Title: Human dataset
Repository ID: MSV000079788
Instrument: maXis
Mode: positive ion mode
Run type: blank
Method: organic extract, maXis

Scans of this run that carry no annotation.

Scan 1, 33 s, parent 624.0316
Ion m/z;Intensity
289.9420;1
331.9533;2
351.9586;1
393.9689;4
413.9760;2
415.9702;2
455.9858;3
475.9924;4
477.9877;6
540.0043;13
541.0077;2
558.0140;5
622.0286;100
624.0316;3

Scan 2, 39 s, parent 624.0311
Ion m/z;Intensity
289.9432;1
331.9533;2
351.9587;1
393.9693;3
413.9741;2
415.9711;2
455.9861;2
475.9926;3
477.9874;5
540.0047;13
541.0055;2
558.0145;4
622.0284;100
624.0330;3

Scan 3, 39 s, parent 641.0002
Ion m/z;Intensity
109.1006;27
184.9677;31
279.9993;23
346.8656;28
361.9567;30
385.6543;23
388.2232;23
447.0775;24
456.9283;27
537.1359;26
541.9932;24
570.5135;27
599.9987;33
602.0152;100

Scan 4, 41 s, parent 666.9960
Ion m/z;Intensity
352.0194;4
389.7522;4
391.9765;4
398.2668;4
477.9884;9
503.7733;4
528.8161;4
540.0054;13
558.0142;4
582.0161;5
602.0111;4
622.0252;100
623.0307;19
624.0277;4

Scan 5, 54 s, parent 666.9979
Ion m/z;Intensity
139.0706;7
168.0061;6
238.0728;8
256.9070;9
353.9725;7
413.9767;8
444.3496;8
538.0298;8
539.9981;11
541.0098;10
560.2100;7
587.3530;6
622.0268;100
623.0322;15

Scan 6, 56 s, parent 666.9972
Ion m/z;Intensity
477.9914;6
481.7302;7
540.0036;13
558.0201;6
593.7680;6
599.5848;6
622.0272;100
622.1171;9
622.1507;8
623.0286;25
624.0253;10
646.4985;7
648.9926;7
655.9486;6

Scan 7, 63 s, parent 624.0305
Ion m/z;Intensity
331.9537;2
351.9576;1
393.9695;4
413.9756;2
415.9698;2
455.9862;3
457.9809;1
475.9914;3
477.9877;5
540.0042;12
541.0061;2
558.0153;4
622.0286;100
624.0310;2

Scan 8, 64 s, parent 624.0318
Ion m/z;Intensity
289.9417;1
331.9529;2
351.9586;2
393.9683;4
413.9749;2
415.9706;2
455.9868;2
475.9918;3
477.9885;5
540.0056;13
541.0074;1
558.0146;4
622.0289;100
624.0323;2

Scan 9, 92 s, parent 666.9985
Ion m/z;Intensity
187.0714;14
226.1063;12
252.9273;11
382.8528;11
387.0022;11
460.8073;11
475.9981;15
506.7893;11
540.0028;24
541.0079;13
594.8099;12
616.8649;12
621.8960;11
622.0240;100

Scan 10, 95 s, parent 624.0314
Ion m/z;Intensity
331.9530;2
351.9599;1
393.9695;3
413.9750;2
415.9714;2
455.9859;3
457.9819;1
475.9926;3
477.9872;6
540.0048;13
541.0068;2
558.0152;4
622.0286;100
624.0336;2

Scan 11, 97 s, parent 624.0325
Ion m/z;Intensity
289.9433;2
331.9525;2
351.9584;1
393.9691;4
413.9748;2
415.9712;2
455.9870;3
475.9928;3
477.9869;6
540.0044;14
541.0078;2
558.0143;6
622.0289;100
624.0307;2

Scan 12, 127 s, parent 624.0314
Ion m/z;Intensity
290.9255;1
331.9524;2
351.9586;2
393.9704;3
413.9770;2
415.9708;2
455.9843;3
475.9920;4
477.9878;4
540.0047;14
541.0081;2
558.0150;4
622.0284;100
624.0339;3

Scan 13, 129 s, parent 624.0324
Ion m/z;Intensity
289.9420;1
331.9529;2
351.9592;2
393.9680;4
413.9747;3
415.9713;3
455.9872;3
475.9908;4
477.9875;7
540.0042;15
541.0062;2
558.0146;5
622.0286;100
624.0316;3

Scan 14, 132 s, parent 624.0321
Ion m/z;Intensity
331.9539;2
351.9592;1
353.9521;1
393.9698;4
413.9763;2
415.9693;3
455.9866;3
475.9937;3
477.9890;4
540.0045;14
541.0045;2
558.0161;5
622.0284;100
624.0316;3

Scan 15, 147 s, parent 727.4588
Ion m/z;Intensity
123.1238;8
216.1369;7
300.9324;7
301.1359;8
325.2493;7
353.1880;8
366.1479;7
391.1626;7
407.1303;7
534.6055;8
541.4339;9
557.6823;10
662.9782;7
727.4573;100

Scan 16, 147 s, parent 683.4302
Ion m/z;Intensity
155.0662;4
158.8540;4
214.1196;4
223.0888;4
251.9422;4
323.2234;4
325.1597;4
339.1901;4
371.1552;4
384.9680;4
470.7690;4
585.6302;4
592.0068;5
683.4307;100

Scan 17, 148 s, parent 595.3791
Ion m/z;Intensity
146.9091;5
184.0795;5
200.1044;7
288.1573;6
301.9091;5
347.1733;5
355.1744;5
368.1799;7
370.9561;6
389.0465;6
421.9299;5
471.2953;5
509.9136;6
595.3795;100

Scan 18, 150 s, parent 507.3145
Ion m/z;Intensity
152.9925;7
158.9751;7
171.0584;6
186.0812;6
225.1929;7
229.0723;7
296.9620;9
297.7710;7
301.1293;11
335.1191;6
354.1882;7
355.1165;6
505.3139;9
507.3121;100

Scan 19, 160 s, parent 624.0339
Ion m/z;Intensity
289.9431;1
331.9527;2
393.9699;4
413.9764;2
415.9733;3
455.9863;4
457.9828;2
475.9935;5
477.9896;5
540.0053;14
541.0090;2
558.0149;6
622.0292;100
624.0338;3

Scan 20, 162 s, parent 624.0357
Ion m/z;Intensity
289.9433;2
331.9540;2
351.9600;2
393.9712;4
413.9773;3
415.9731;3
455.9875;4
475.9956;3
477.9910;7
540.0072;16
541.0106;3
558.0163;5
622.0315;100
624.0319;3

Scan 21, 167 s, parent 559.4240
Ion m/z;Intensity
113.0617;5
127.0942;5
199.8768;6
215.8977;5
247.0447;4
277.1801;4
292.9286;5
402.9596;5
409.2808;4
437.9105;6
462.1936;4
521.3586;4
549.9485;5
559.4252;100

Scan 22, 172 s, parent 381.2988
Ion m/z;Intensity
97.1012;51
114.0901;55
135.1163;99
139.1128;43
142.1568;42
149.1320;68
167.1411;45
170.1558;51
185.0052;44
191.9982;38
195.1760;48
247.2379;54
321.3145;58
338.3403;100

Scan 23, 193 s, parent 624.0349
Ion m/z;Intensity
125.9917;1
331.9517;2
393.9702;4
413.9765;2
415.9724;2
455.9858;4
475.9941;3
477.9880;6
540.0052;14
541.0072;2
558.0155;5
559.0178;1
622.0290;100
624.0318;3

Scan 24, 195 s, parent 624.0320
Ion m/z;Intensity
331.9519;2
351.9580;3
353.9556;1
393.9707;3
413.9761;2
415.9728;3
455.9866;4
475.9924;4
477.9892;7
540.0055;14
541.0107;3
558.0150;5
622.0286;100
624.0315;3

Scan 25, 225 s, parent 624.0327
Ion m/z;Intensity
289.9413;2
331.9522;3
351.9597;2
393.9704;3
413.9742;2
415.9705;2
455.9862;4
475.9926;3
477.9879;6
540.0046;13
541.0070;3
558.0150;5
622.0286;100
624.0302;2

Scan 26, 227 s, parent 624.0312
Ion m/z;Intensity
331.9518;3
351.9591;2
393.9689;4
413.9748;3
415.9725;2
455.9868;3
457.9834;1
475.9920;4
477.9877;6
540.0054;13
541.0068;2
558.0153;5
622.0290;100
624.0336;2

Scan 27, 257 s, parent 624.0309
Ion m/z;Intensity
331.9512;2
351.9569;1
393.9684;3
413.9745;2
415.9713;2
455.9853;3
475.9926;3
477.9879;4
540.0043;12
541.0060;1
558.0155;3
622.0287;100
624.0328;2

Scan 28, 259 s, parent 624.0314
Ion m/z;Intensity
289.9418;1
331.9521;2
351.9581;2
393.9679;3
413.9738;2
415.9706;3
455.9855;3
475.9921;3
477.9875;6
540.0046;13
541.0057;2
558.0153;5
622.0284;100
624.0316;2

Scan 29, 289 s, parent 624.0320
Ion m/z;Intensity
331.9530;2
351.9580;1
393.9692;4
413.9756;2
415.9707;2
455.9850;3
457.9824;1
475.9911;3
477.9883;4
540.0045;12
541.0073;2
558.0147;5
622.0286;100
624.0326;2

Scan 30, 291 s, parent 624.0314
Ion m/z;Intensity
331.9525;2
351.9595;1
393.9690;3
413.9740;2
415.9716;1
455.9861;2
475.9911;2
477.9878;5
540.0040;12
541.0057;2
558.0153;4
622.0285;100
624.0314;2

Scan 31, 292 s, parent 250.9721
Ion m/z;Intensity
113.9659;16
115.9598;100
131.9765;9
132.9051;10
133.9701;44
154.0208;9
168.8987;9
168.9297;9
172.9057;10
173.1384;10
187.9179;9
203.9040;9
224.8914;9
244.9335;9

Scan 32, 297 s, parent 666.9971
Ion m/z;Intensity
268.9930;4
379.7671;4
393.9638;5
397.9020;4
475.3515;4
475.7112;4
477.9796;10
496.9529;4
540.0016;5
558.0070;7
582.0004;6
622.0262;100
623.0294;13
624.0230;5

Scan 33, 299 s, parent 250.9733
Ion m/z;Intensity
51.9005;9
113.9621;22
114.9468;10
115.9584;100
116.9656;11
133.8693;10
133.9696;19
141.9581;11
142.9629;9
152.9481;11
208.9216;10
217.1287;11
224.8944;9
231.8664;10

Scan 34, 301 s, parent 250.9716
Ion m/z;Intensity
114.9851;7
115.9605;100
133.9677;42
134.9686;6
136.9270;6
149.0610;6
164.8979;6
169.0279;7
175.9958;7
186.9383;7
187.9234;7
196.9339;13
215.0337;8
226.9919;6

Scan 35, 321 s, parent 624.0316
Ion m/z;Intensity
289.9420;1
331.9533;2
351.9587;1
393.9701;5
413.9762;3
415.9722;3
455.9856;3
475.9915;4
477.9879;6
540.0037;15
541.0076;2
558.0148;5
622.0286;100
624.0324;3

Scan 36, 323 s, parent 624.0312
Ion m/z;Intensity
289.9427;2
331.9535;1
351.9585;1
393.9696;3
413.9754;2
415.9707;2
455.9859;3
475.9928;4
477.9875;6
540.0047;14
541.0073;2
558.0146;5
622.0288;100
624.0323;3

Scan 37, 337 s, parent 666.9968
Ion m/z;Intensity
140.0076;9
287.9413;10
310.1186;9
342.9454;9
344.7921;9
348.3409;10
393.2884;12
466.9383;10
550.0057;10
558.0117;11
602.0167;10
622.0299;100
623.0319;20
624.0283;10

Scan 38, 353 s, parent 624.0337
Ion m/z;Intensity
290.9270;1
331.9525;2
351.9587;2
393.9691;4
413.9764;2
415.9711;3
455.9860;4
475.9911;4
477.9880;6
540.0052;13
541.0089;2
558.0139;5
622.0289;100
624.0341;2

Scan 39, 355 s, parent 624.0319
Ion m/z;Intensity
289.9424;1
331.9515;3
351.9593;1
393.9696;4
413.9760;2
415.9708;2
455.9849;3
475.9935;3
477.9878;5
540.0049;14
541.0076;1
558.0158;4
622.0291;100
624.0311;3

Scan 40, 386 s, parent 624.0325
Ion m/z;Intensity
289.9427;2
331.9542;2
351.9593;2
393.9695;6
413.9754;3
415.9727;3
455.9861;4
475.9927;4
477.9880;6
540.0050;14
541.0070;2
558.0152;6
622.0287;100
624.0316;3

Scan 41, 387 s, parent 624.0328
Ion m/z;Intensity
289.9424;1
331.9530;2
351.9617;1
393.9688;5
413.9752;2
415.9705;2
455.9859;2
475.9933;4
477.9884;4
540.0049;14
541.0081;2
558.0158;4
622.0288;100
624.0309;3

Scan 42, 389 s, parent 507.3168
Ion m/z;Intensity
197.1369;7
198.0590;9
208.0340;12
208.2003;8
234.9903;7
257.9391;8
295.2609;8
301.1375;11
303.9481;8
344.9630;8
384.1346;8
437.1477;8
455.1459;8
507.3180;100

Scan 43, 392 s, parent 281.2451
Ion m/z;Intensity
88.0230;8
93.0344;14
121.0299;12
121.1002;8
122.0317;8
124.0203;9
126.9663;8
149.0225;100
149.1349;10
150.0256;15
207.8858;11
225.8902;9
227.8643;10
236.8847;10

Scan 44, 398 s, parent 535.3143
Ion m/z;Intensity
114.9770;10
154.0111;10
183.0478;10
190.8969;10
209.9829;10
214.9401;10
239.1071;10
284.1715;11
312.1514;17
336.1968;11
364.9640;13
394.0671;10
444.2174;10
535.3126;100

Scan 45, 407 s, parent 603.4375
Ion m/z;Intensity
162.9047;10
170.9996;10
225.0932;10
227.0568;10
262.0805;14
296.8929;10
301.1344;15
301.2137;10
304.0215;10
323.2504;10
325.2620;13
343.9273;11
537.0554;10
603.4389;100

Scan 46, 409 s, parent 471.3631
Ion m/z;Intensity
185.0213;8
233.1844;9
259.1640;8
268.8236;8
287.1678;8
288.1969;10
305.1496;8
311.6738;11
379.2589;8
430.1713;8
430.2579;8
469.3703;17
469.4272;9
471.3600;100

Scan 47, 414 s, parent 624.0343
Ion m/z;Intensity
289.9442;2
331.9539;2
351.9624;2
393.9694;4
413.9767;2
415.9721;3
455.9883;3
475.9945;4
477.9895;4
540.0065;13
541.0086;2
558.0176;4
622.0303;100
624.0352;3

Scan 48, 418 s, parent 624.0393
Ion m/z;Intensity
289.9456;1
331.9582;2
351.9636;1
393.9733;3
413.9785;2
415.9759;2
455.9898;2
457.9862;1
475.9965;3
477.9929;5
540.0100;12
558.0216;4
622.0350;100
624.0389;3

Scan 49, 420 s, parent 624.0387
Ion m/z;Intensity
331.9577;2
351.9633;1
353.9601;1
393.9741;3
413.9803;3
415.9766;2
455.9922;3
475.9975;3
477.9946;5
540.0112;13
541.0144;2
558.0229;6
622.0359;100
624.0387;2

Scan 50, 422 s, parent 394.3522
Ion m/z;Intensity
106.0682;5
115.9729;4
123.1219;4
134.1001;12
135.1024;4
167.0143;5
167.0348;4
168.0563;4
171.0379;4
173.0158;5
184.9881;6
187.0310;4
322.2608;6
394.3523;100

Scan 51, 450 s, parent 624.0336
Ion m/z;Intensity
331.9540;2
351.9613;2
353.9544;2
393.9700;4
413.9733;3
415.9721;2
455.9861;4
475.9927;4
477.9893;4
540.0048;14
541.0085;2
558.0161;4
622.0286;100
624.0305;2

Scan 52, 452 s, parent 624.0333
Ion m/z;Intensity
289.9432;2
331.9561;3
351.9613;2
393.9700;3
413.9750;2
415.9729;2
455.9857;3
475.9928;3
477.9889;6
540.0056;14
541.0080;2
558.0165;4
622.0291;100
624.0317;3

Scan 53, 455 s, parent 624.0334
Ion m/z;Intensity
331.9547;2
351.9595;2
393.9701;4
413.9745;2
415.9697;3
455.9854;4
457.9838;1
475.9921;3
477.9888;5
540.0042;15
541.0107;2
558.0135;6
622.0284;100
624.0311;3

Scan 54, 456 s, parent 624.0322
Ion m/z;Intensity
289.9413;2
331.9536;3
351.9589;2
393.9682;5
413.9755;2
415.9698;3
455.9859;4
475.9926;3
477.9884;8
540.0053;14
541.0092;2
558.0165;5
622.0290;100
624.0350;2

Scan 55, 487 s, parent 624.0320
Ion m/z;Intensity
331.9533;2
351.9592;1
393.9689;4
413.9756;2
415.9720;2
455.9850;3
475.9925;3
477.9865;5
540.0042;12
541.0065;1
558.0153;4
622.0287;100
624.0315;3

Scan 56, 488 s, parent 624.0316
Ion m/z;Intensity
289.9420;1
331.9523;2
351.9586;2
393.9692;3
413.9742;2
415.9714;2
455.9850;3
475.9919;3
477.9886;6
540.0045;13
541.0076;2
558.0148;4
622.0284;100
624.0320;3

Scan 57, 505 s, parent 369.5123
Ion m/z;Intensity
124.0939;38
133.0404;40
190.8696;51
213.2072;44
227.8832;42
242.9156;38
243.9329;39
247.9318;38
252.9338;65
279.1452;44
288.9897;100
318.9952;58
321.3251;47
353.9669;51

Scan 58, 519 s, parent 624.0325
Ion m/z;Intensity
331.9531;2
351.9581;1
393.9696;3
413.9748;2
415.9707;2
455.9848;2
475.9925;3
477.9869;5
540.0043;11
541.0072;2
558.0148;4
622.0281;100
624.0322;2

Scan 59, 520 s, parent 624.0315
Ion m/z;Intensity
289.9429;1
331.9525;2
351.9591;1
393.9688;4
413.9750;2
415.9706;2
455.9855;3
475.9904;3
477.9881;5
540.0043;12
541.0079;1
558.0137;5
622.0283;100
624.0320;2

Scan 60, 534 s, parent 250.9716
Ion m/z;Intensity
113.9627;22
115.9595;100
116.9607;16
117.9670;11
133.9698;34
149.9117;11
150.9332;10
152.9497;16
165.9180;10
177.9129;16
188.8784;10
203.9382;14
229.9876;10
235.8454;9

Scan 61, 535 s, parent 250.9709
Ion m/z;Intensity
62.8838;9
113.9626;10
114.9649;12
115.9584;100
117.9692;9
133.9699;17
142.9606;9
152.9466;8
163.9779;9
166.8925;9
174.9059;9
179.0522;8
216.9093;8
226.9052;10

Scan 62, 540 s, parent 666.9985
Ion m/z;Intensity
228.9157;5
283.9615;5
284.9773;5
291.8910;5
351.9263;5
416.9428;5
449.1985;7
540.0108;13
558.0082;9
602.0184;6
622.0276;100
622.1492;6
623.0298;19
624.0269;5

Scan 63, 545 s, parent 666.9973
Ion m/z;Intensity
282.0453;6
308.2763;5
394.9771;5
434.7606;5
458.8594;5
477.9794;8
540.0065;15
541.0083;7
558.0168;11
602.0154;13
622.0266;100
623.0236;16
624.0348;7
631.9646;5

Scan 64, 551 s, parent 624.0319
Ion m/z;Intensity
289.9421;1
331.9518;2
351.9597;1
393.9694;3
413.9746;2
415.9698;2
455.9860;2
475.9923;3
477.9878;5
540.0046;12
541.0071;2
558.0145;5
622.0283;100
624.0322;3

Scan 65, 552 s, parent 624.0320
Ion m/z;Intensity
331.9534;2
351.9582;1
393.9693;3
413.9767;2
415.9710;2
455.9853;3
457.9792;1
475.9909;4
477.9875;5
540.0046;12
541.0066;1
558.0139;4
622.0289;100
624.0317;2

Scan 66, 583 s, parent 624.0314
Ion m/z;Intensity
289.9412;1
331.9531;2
351.9594;1
393.9684;5
413.9760;2
415.9722;2
455.9863;3
475.9918;4
477.9873;5
540.0039;16
541.0078;2
558.0148;4
622.0287;100
624.0328;3

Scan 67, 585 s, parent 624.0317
Ion m/z;Intensity
289.9410;1
331.9524;2
351.9586;2
393.9695;3
413.9749;2
415.9711;2
455.9868;3
475.9920;4
477.9872;5
540.0043;14
541.0068;2
558.0143;5
622.0287;100
624.0336;3

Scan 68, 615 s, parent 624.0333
Ion m/z;Intensity
289.9435;2
331.9516;2
351.9586;1
393.9714;3
413.9761;2
415.9713;2
455.9859;4
475.9938;4
477.9876;5
540.0054;14
541.0072;2
558.0167;4
622.0291;100
624.0343;3

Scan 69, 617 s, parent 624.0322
Ion m/z;Intensity
329.9580;1
331.9529;3
351.9569;2
393.9701;3
413.9761;2
415.9713;2
455.9864;3
475.9919;3
477.9879;6
540.0049;14
541.0066;2
558.0161;5
622.0286;100
624.0347;3

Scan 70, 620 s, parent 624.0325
Ion m/z;Intensity
289.9438;1
331.9532;3
351.9576;2
393.9690;3
413.9724;2
415.9703;2
455.9861;3
475.9936;4
477.9874;6
540.0048;13
541.0066;2
558.0140;5
622.0286;100
624.0338;2

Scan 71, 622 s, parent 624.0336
Ion m/z;Intensity
290.9269;1
331.9524;2
351.9584;2
393.9691;4
413.9748;2
415.9724;3
455.9873;3
475.9942;3
477.9878;6
540.0051;14
541.0069;2
558.0139;5
622.0287;100
624.0320;2

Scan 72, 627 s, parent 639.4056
Ion m/z;Intensity
126.0638;6
155.9290;5
207.1330;5
209.0830;5
227.8857;5
273.9592;5
293.2106;5
324.8268;4
342.1512;4
365.1324;4
374.2371;4
398.7358;5
531.6779;5
639.4039;100

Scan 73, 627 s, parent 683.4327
Ion m/z;Intensity
155.0689;12
165.0234;14
249.1078;14
264.2296;12
276.9614;10
282.0959;10
294.3212;11
307.2621;13
327.2243;12
329.0463;13
351.2411;13
363.1800;11
371.2054;11
683.4307;100

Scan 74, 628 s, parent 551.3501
Ion m/z;Intensity
154.0819;6
159.9977;5
262.9533;6
264.8876;7
265.1594;5
335.0207;7
336.1349;5
372.9785;6
373.1628;5
392.7507;5
441.8584;6
490.1150;6
549.7142;6
551.3516;100

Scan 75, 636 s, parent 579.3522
Ion m/z;Intensity
148.9868;7
171.1185;6
207.1398;6
227.0983;6
237.1951;6
301.1425;23
304.2364;7
312.8745;6
312.9343;6
332.0331;6
364.0309;6
494.2347;6
571.9839;6
579.3528;100

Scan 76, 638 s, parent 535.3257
Ion m/z;Intensity
156.0069;11
170.2047;11
249.0529;11
263.1016;11
274.9258;14
286.9544;12
300.9450;12
327.1653;13
335.9750;11
380.7431;14
395.2175;12
438.7814;11
533.3903;20
535.3237;100

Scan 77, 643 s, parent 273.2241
Ion m/z;Intensity
105.0731;18
121.1018;18
131.0847;13
149.0996;20
161.1360;18
163.1051;14
167.1517;12
177.1619;15
201.1664;23
212.1666;12
258.1994;17
259.1972;13
271.2846;13
273.2241;100

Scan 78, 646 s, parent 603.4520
Ion m/z;Intensity
139.8924;7
161.0993;8
202.1855;8
258.9836;7
264.0367;7
275.1855;9
284.8191;11
285.8285;11
301.1492;14
301.8900;7
311.0662;8
439.2603;7
547.0496;8
603.4532;100

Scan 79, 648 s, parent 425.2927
Ion m/z;Intensity
121.0721;13
124.1270;12
126.9744;13
133.0999;12
174.9560;12
176.9933;13
185.0167;17
189.0108;18
241.0520;12
244.9975;12
245.0776;21
291.3085;13
339.1918;14
425.2902;100

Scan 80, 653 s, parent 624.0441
Ion m/z;Intensity
269.9428;1
331.9582;2
351.9650;2
393.9767;3
413.9834;2
415.9759;2
455.9943;3
476.0005;4
477.9969;6
540.0148;12
541.0188;2
558.0246;5
622.0402;100
624.0421;3

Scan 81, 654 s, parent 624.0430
Ion m/z;Intensity
289.9477;1
331.9602;2
351.9644;2
393.9769;4
413.9820;3
415.9784;2
455.9944;3
475.9996;4
477.9960;7
540.0143;15
541.0145;2
558.0235;5
622.0393;100
624.0441;2

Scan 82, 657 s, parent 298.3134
Ion m/z;Intensity
102.0928;19
115.9654;15
116.1108;13
121.1026;18
153.9419;14
173.0966;14
203.9016;10
215.8858;11
218.8873;10
256.2671;10
261.8636;9
283.2126;9
290.0001;10
298.3134;100

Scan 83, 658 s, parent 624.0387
Ion m/z;Intensity
289.9475;2
331.9580;2
351.9621;2
393.9745;3
413.9820;2
415.9756;2
455.9908;3
475.9982;4
477.9938;6
540.0108;14
541.0135;2
558.0228;5
622.0362;100
624.0375;4

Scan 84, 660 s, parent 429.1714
Ion m/z;Intensity
117.8843;88
130.9593;86
158.9812;79
177.0042;90
184.8971;100
187.0277;85
195.0136;79
201.9868;96
205.0237;78
231.0649;81
257.0714;86
328.1851;77
338.3564;90
415.1559;84

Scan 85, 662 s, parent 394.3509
Ion m/z;Intensity
98.9815;5
115.9673;9
118.9831;5
133.9781;6
134.0975;23
135.1019;5
145.0207;5
167.0356;8
173.0124;5
199.0031;7
217.1226;5
297.2986;5
314.0410;5
394.3490;100

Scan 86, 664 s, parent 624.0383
Ion m/z;Intensity
291.9399;2
331.9558;2
393.9728;3
413.9774;3
415.9763;2
455.9901;3
457.9903;1
475.9982;3
477.9916;6
540.0096;14
541.0131;2
558.0209;5
622.0345;100
624.0393;3

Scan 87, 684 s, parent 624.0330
Ion m/z;Intensity
289.9417;2
331.9532;3
351.9595;2
393.9703;3
413.9754;3
415.9734;2
455.9854;3
475.9919;3
477.9898;6
540.0044;17
541.0079;2
558.0157;5
622.0284;100
624.0306;2

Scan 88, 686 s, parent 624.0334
Ion m/z;Intensity
329.9571;2
331.9538;2
351.9597;3
393.9691;3
413.9774;2
415.9716;3
455.9868;4
475.9919;5
477.9886;5
540.0058;13
541.0065;2
558.0134;6
622.0286;100
624.0286;3

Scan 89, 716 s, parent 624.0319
Ion m/z;Intensity
269.9366;1
331.9525;3
393.9702;3
413.9744;2
415.9720;2
455.9859;3
457.9825;1
475.9920;3
477.9868;6
540.0048;13
541.0074;2
558.0162;5
622.0289;100
624.0327;3

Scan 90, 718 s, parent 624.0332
Ion m/z;Intensity
331.9542;2
351.9589;1
393.9704;4
413.9754;2
415.9715;2
455.9850;3
457.9807;1
475.9925;4
477.9888;5
540.0042;14
541.0077;2
558.0146;6
622.0291;100
624.0320;3

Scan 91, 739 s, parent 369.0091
Ion m/z;Intensity
120.9787;55
140.0028;54
167.9366;72
247.9321;100
248.8470;59
253.8767;71
261.9272;57
269.9376;67
270.9722;61
291.1239;57
296.9536;74
313.9409;62
339.2228;70
353.9535;81
